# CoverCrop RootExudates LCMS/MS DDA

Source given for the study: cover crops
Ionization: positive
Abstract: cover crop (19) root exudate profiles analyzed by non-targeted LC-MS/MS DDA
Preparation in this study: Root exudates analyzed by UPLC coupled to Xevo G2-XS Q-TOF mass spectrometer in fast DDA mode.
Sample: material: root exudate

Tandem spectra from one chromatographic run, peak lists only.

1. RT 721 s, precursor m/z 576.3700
peak_mz: 84.053 101.057 117.086 140.069 175.035 184.887 229.054 240.032 243.032 249.113 305.871 317.117 331.989 343.186 381.199 383.154 445.036 490.837 531.386 555.358 558.075 576.371
Relative: 6.7 15.2 5.0 5.0 4.7 4.7 4.5 4.5 6.5 4.5 4.5 4.7 4.5 4.5 4.5 4.5 4.7 6.0 8.0 5.5 5.0 100.0

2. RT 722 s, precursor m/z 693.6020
peak_mz: 117.088 226.963 256.817 270.804 309.272 310.275 364.987 383.173 433.186 494.789 633.416 636.400 648.602 651.452 651.488 657.835 675.416 675.479
Relative: 23.7 26.3 27.6 56.6 48.7 68.4 48.7 36.8 25.0 31.6 28.9 38.2 34.2 32.9 26.3 27.6 100.0 52.6

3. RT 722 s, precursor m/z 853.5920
peak_mz: 354.879 383.338 467.744 483.297 535.308 574.319 583.904 630.048 654.700 768.649 789.260 837.592 853.597
Relative: 7.9 7.1 7.1 5.1 7.9 7.9 8.8 5.1 6.8 6.5 16.2 6.2 100.0

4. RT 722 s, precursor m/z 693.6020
peak_mz: 115.122 117.100 128.122 247.098 303.186 309.286 310.275 344.081 383.273 397.352 415.361 474.331 491.350 517.240 537.156 561.618 571.939 616.241 619.436 630.875 653.398 675.599
Relative: 11.9 17.8 21.1 23.8 9.7 100.0 11.3 10.8 10.3 15.1 11.3 10.3 11.3 26.5 9.7 18.9 10.8 21.6 16.2 13.5 9.7 22.2

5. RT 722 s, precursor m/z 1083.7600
peak_mz: 191.998 701.122 714.100 890.694 990.446 998.274 1036.059 1037.264 1038.659 1064.242 1075.072 1083.745
Relative: 4.0 4.0 4.2 4.0 5.0 4.0 3.8 5.0 4.2 3.8 5.3 100.0

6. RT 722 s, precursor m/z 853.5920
peak_mz: 71.079 111.123 239.857 260.892 485.352 598.222 630.826 673.037 689.968 693.347 772.979 774.341 793.620 814.179 835.996 853.601
Relative: 3.5 6.7 4.2 3.7 3.7 3.7 4.0 8.3 3.5 5.2 3.9 4.8 3.9 3.7 10.2 100.0

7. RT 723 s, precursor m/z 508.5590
peak_mz: 59.060 107.963 125.097 132.989 209.109 231.106 262.115 291.172 357.814 388.276 431.348 461.329 462.269 468.347 491.327
Relative: 84.6 48.7 76.9 48.7 53.8 84.6 61.5 69.2 100.0 87.1 51.3 64.1 61.5 46.2 51.3

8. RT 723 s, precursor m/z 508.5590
peak_mz: 109.026 157.122 170.991 171.066 175.151 181.084 197.073 205.050 220.102 231.104 256.296 288.033 307.197 309.091 334.205 349.244 363.887 367.813 381.268 383.170 391.033 473.396
Relative: 75.6 46.4 51.2 70.8 48.8 48.8 48.8 51.2 56.1 48.8 48.8 58.5 100.0 48.8 68.3 56.1 58.5 70.8 73.2 90.3 48.8 58.5

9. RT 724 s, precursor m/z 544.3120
peak_mz: 188.099 190.173 223.887 229.082 247.048 251.099 259.169 260.162 263.139 264.860 275.167 278.298 298.806 341.180 342.994 399.285 436.400 496.819 498.286 503.310
Relative: 42.7 30.9 29.4 42.7 26.5 41.2 26.5 29.4 38.2 28.0 28.0 28.0 53.0 26.5 29.4 100.0 45.6 32.4 33.8 29.4

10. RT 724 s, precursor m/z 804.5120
peak_mz: 157.130 179.127 276.183 373.238 435.946 441.051 497.830 570.094 583.397 588.884 603.907 604.771 627.378 632.035 719.845 767.013 804.518
Relative: 20.7 8.3 8.3 8.3 8.3 15.3 10.8 8.7 8.3 16.1 7.4 7.9 8.7 9.9 8.7 8.7 100.0

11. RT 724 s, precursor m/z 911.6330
peak_mz: 258.980 265.132 370.791 552.794 749.336 759.851 800.224 815.708 829.468 840.574 869.548 911.629
Relative: 1.8 1.8 2.1 1.8 1.8 2.0 1.8 2.8 1.8 4.1 2.5 100.0

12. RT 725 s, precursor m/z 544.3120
peak_mz: 82.943 102.069 154.137 266.173 360.208 370.144 374.239 389.000 397.276 404.265 406.339 414.235 415.938 438.787 443.346 452.036 460.983 462.134 462.168 463.186 463.208 500.295
Relative: 24.8 32.7 31.7 23.8 17.8 17.8 23.8 23.8 26.7 18.8 23.8 19.8 17.8 19.8 100.0 20.8 18.8 25.7 32.7 18.8 44.6 18.8

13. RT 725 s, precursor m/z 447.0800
peak_mz: 132.992 139.918 147.070 147.076 207.034 208.031 208.042 209.006 209.790 223.059 223.071 224.075 324.985 325.998 341.017 341.030 342.028 342.040 343.088 355.076 407.251 429.074
Relative: 6.1 3.6 12.4 4.8 100.0 5.6 8.7 3.0 3.6 23.1 35.7 8.4 5.5 8.0 22.4 13.3 3.7 3.0 3.4 3.6 4.9 3.1

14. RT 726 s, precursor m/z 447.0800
peak_mz: 73.047 142.940 147.066 148.069 207.033 208.035 208.047 223.071 224.068 275.198 277.190 280.342 323.937 324.988 333.197 341.020 341.035 342.017 342.898 367.135 388.325 430.094
Relative: 20.5 7.0 13.2 12.9 100.0 11.1 6.4 83.0 6.1 6.4 14.6 6.1 6.1 6.4 10.2 38.3 7.6 29.2 7.6 7.0 6.4 7.0

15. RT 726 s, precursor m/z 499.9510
peak_mz: 73.025 81.068 228.165 258.103 272.965 286.081 294.158 333.701 459.352
Relative: 42.2 57.8 44.4 40.0 51.1 73.3 40.0 100.0 40.0

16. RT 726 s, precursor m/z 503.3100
peak_mz: 136.082 158.976 159.111 161.031 183.062 245.124 261.250 275.190 289.181 296.179 333.984 360.846 379.772 407.237 438.869 493.880 493.933
Relative: 40.8 46.9 38.8 97.9 44.9 100.0 44.9 51.0 46.9 44.9 42.9 42.9 51.0 38.8 38.8 40.8 51.0

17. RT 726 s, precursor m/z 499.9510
peak_mz: 97.066 181.085 189.043 258.959 265.183 273.144 289.091 298.991 302.143 311.049 332.195 460.266 491.916
Relative: 48.8 41.9 46.5 48.8 48.8 69.8 53.5 62.8 86.0 58.2 41.9 53.5 100.0

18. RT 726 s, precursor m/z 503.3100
peak_mz: 81.075 95.045 159.133 162.938 207.099 233.173 243.143 243.984 248.915 253.121 263.163 312.764 348.268 462.303 463.348 503.309
Relative: 28.9 22.3 22.3 21.1 20.0 25.6 26.7 23.4 21.1 45.6 27.8 33.4 67.9 20.0 20.0 100.0

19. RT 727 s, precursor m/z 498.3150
peak_mz: 89.059 91.058 159.113 161.022 177.022 180.184 188.832 189.087 203.072 256.180 271.987 325.206 330.152 385.120 391.181 404.880 439.319 449.859 457.318 461.352 481.291 481.308
Relative: 82.0 72.0 38.0 74.0 38.0 58.0 36.0 36.0 44.0 50.0 40.0 46.0 100.0 58.0 40.0 48.0 44.0 40.0 38.0 38.0 50.0 86.4

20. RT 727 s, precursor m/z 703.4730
peak_mz: 89.057 140.071 194.130 199.095 223.068 225.105 227.130 255.164 279.121 282.288 328.190 391.318 397.234 415.807 417.100 552.888 563.484 563.518 622.038 643.893 659.498 680.422
Relative: 59.5 47.6 100.0 61.9 57.1 47.6 54.7 47.6 83.3 88.0 47.6 50.0 59.5 47.6 66.6 50.0 52.4 52.4 52.4 90.4 50.0 57.1

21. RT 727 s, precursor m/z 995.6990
peak_mz: 133.084 215.135 278.223 629.411 632.890 669.760 673.436 694.972 750.957 799.869 955.942 995.705
Relative: 4.1 6.8 6.3 3.5 4.5 4.9 3.9 3.9 3.9 4.5 3.5 100.0

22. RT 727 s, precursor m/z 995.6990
peak_mz: 281.833 723.928 734.757 905.280 995.685
Relative: 1.7 1.7 2.2 2.1 100.0

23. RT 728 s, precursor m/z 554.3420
peak_mz: 101.061 109.080 138.083 163.154 198.044 216.094 221.223 272.100 304.972 306.976 330.339 338.197 347.201 361.304 393.296 399.212 432.853 437.218 516.415
Relative: 40.9 59.2 33.8 25.4 26.8 25.4 94.4 28.2 26.8 33.8 31.0 29.6 26.8 31.0 100.0 36.6 25.4 28.2 28.2

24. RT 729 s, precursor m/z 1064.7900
peak_mz: 101.061 101.070 102.064 217.136 217.144 218.158 233.168 275.183 324.064 606.899 629.851 650.909 672.424 830.387 837.124 863.502 892.905 909.424 980.678 991.903
Relative: 100.0 32.7 13.9 15.3 17.0 20.8 15.3 43.8 12.5 34.7 18.8 18.8 20.8 27.8 13.2 25.7 28.5 14.6 12.5 27.1

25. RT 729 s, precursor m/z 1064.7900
peak_mz: 101.055 101.063 102.064 115.073 217.134 217.149 239.849 275.190 291.231 333.224 367.262 393.236 595.239 705.707 765.323 910.498 960.836 984.751 1055.196 1057.170 1061.264 1062.520
Relative: 19.2 100.0 26.3 20.2 24.2 69.7 20.2 31.3 19.2 21.2 22.2 29.3 19.2 24.2 21.2 22.2 31.3 19.2 20.2 27.3 20.2 33.3

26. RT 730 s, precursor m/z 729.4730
peak_mz: 143.075 272.852 364.015 374.306 412.812 431.287 438.797 456.055 466.373 532.780 533.984 550.132 631.615 672.952 689.885 690.750 695.817 699.426 700.465 701.471 708.399 729.472
Relative: 4.3 4.3 4.8 5.9 4.8 5.7 5.5 6.7 8.8 4.8 4.3 4.3 6.9 13.1 8.6 4.3 5.0 5.5 5.0 17.8 4.8 100.0

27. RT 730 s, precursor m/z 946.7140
peak_mz: 59.051 87.052 117.095 157.119 157.126 215.165 233.170 251.184 273.214 289.212 309.233 350.323 389.282 451.240 572.898 616.286 634.716 722.340 771.583 847.690 929.674 946.708
Relative: 7.1 6.4 5.0 13.9 49.9 12.3 9.2 12.0 8.3 10.9 6.6 4.7 4.7 5.2 8.3 7.3 6.8 9.7 6.4 7.6 12.5 100.0

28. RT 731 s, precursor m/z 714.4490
peak_mz: 117.092 148.963 175.132 206.900 283.037 293.137 317.165 324.817 345.146 364.150 376.331 381.090 393.047 423.099 450.910 538.399 551.161 584.877 678.429 685.435 706.349 714.457
Relative: 2.9 3.0 2.8 3.9 3.6 4.3 3.0 3.3 12.5 4.1 4.2 2.9 3.3 4.1 6.2 2.9 5.4 3.0 4.3 3.0 3.8 100.0

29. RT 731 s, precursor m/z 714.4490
peak_mz: 59.046 165.088 176.084 233.180 282.886 350.246 396.925 437.086 461.311 473.260 487.213 509.794 544.990 545.307 550.037 566.150 608.699 635.415 663.941 679.470 681.380 714.458
Relative: 4.6 4.3 7.4 17.2 4.3 10.2 5.2 3.9 5.4 3.9 5.2 5.2 3.9 4.6 13.9 3.9 4.3 4.8 6.3 4.6 6.5 100.0

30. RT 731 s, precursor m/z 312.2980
peak_mz: 85.098 88.026 88.073 102.086 125.995 129.945 144.149 145.142 149.145 179.103 199.123 209.017 229.985 235.138 250.171 256.256 256.266 257.279 271.184 283.142 294.154 294.215
Relative: 4.8 7.7 10.9 5.6 10.9 4.8 9.0 13.8 6.4 21.8 9.8 4.8 5.3 5.6 4.8 25.0 100.0 7.5 5.3 5.3 6.4 6.4
